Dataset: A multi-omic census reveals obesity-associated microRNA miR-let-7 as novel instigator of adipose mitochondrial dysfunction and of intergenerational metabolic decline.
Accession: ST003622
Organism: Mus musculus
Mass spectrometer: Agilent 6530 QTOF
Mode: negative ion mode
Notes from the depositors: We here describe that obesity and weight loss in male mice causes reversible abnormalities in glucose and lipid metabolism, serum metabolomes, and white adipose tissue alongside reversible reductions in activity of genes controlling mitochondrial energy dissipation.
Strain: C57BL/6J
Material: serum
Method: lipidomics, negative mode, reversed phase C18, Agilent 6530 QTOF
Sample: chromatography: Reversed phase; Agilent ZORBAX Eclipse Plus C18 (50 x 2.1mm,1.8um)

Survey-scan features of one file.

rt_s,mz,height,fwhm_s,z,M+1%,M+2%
423,890.668,3.1e3,7,1,62,27
423,922.659,1.7e4,7,1,59,-
423,898.693,7.1e3,7,1,56,-
423,928.706,3.9e3,8,1,64,34
423,854.672,3.4e3,7,1,68,-
424,808.666,6.1e4,7,1,53,17
424,868.687,4.6e4,7,1,57,18
424,950.690,1.3e4,7,1,62,22
424,968.649,4.9e3,7,1,66,31
424,844.651,2.2e4,5,-,-,-
425,802.574,8.2e3,7,1,59,-
426,721.543,3.2e3,6,-,-,-
427,778.574,8.5e3,6,1,49,-
428,756.589,4.2e3,7,1,59,18
428,680.616,5.5e3,16,1,43,-
428,59.076,3.7e3,4,-,-,-
429,804.589,1.0e4,8,1,50,-
429,654.598,3.2e3,11,1,53,-
431,780.589,9.3e3,7,1,53,-
432,1175.775,1.5e4,7,1,76,36
432,652.586,6.0e3,8,1,54,-
434,59.076,3.5e3,3,-,-,-
438,654.563,5.4e3,5,1,54,44
438,732.577,3.8e3,7,-,-,-
439,678.601,1.8e4,7,1,52,-
439,873.704,1.8e4,8,1,59,18
439,955.708,4.7e3,8,1,68,26
440,796.665,1.7e4,7,1,54,18
440,856.687,1.4e4,7,1,54,19
440,910.661,5.2e3,7,1,58,26
440,832.642,5.2e3,8,1,63,58
440,938.690,4.1e3,7,1,69,-
442,828.691,7.0e3,7,1,53,21
444,59.076,3.5e3,6,-,-,-
445,654.575,3.5e3,9,-,-,-
448,694.633,4.3e3,8,1,50,-
449,698.628,9.4e3,7,1,52,-
449,674.584,3.9e3,7,1,45,40
450,638.607,5.5e3,7,1,52,-
450,752.600,4.3e3,6,1,52,-
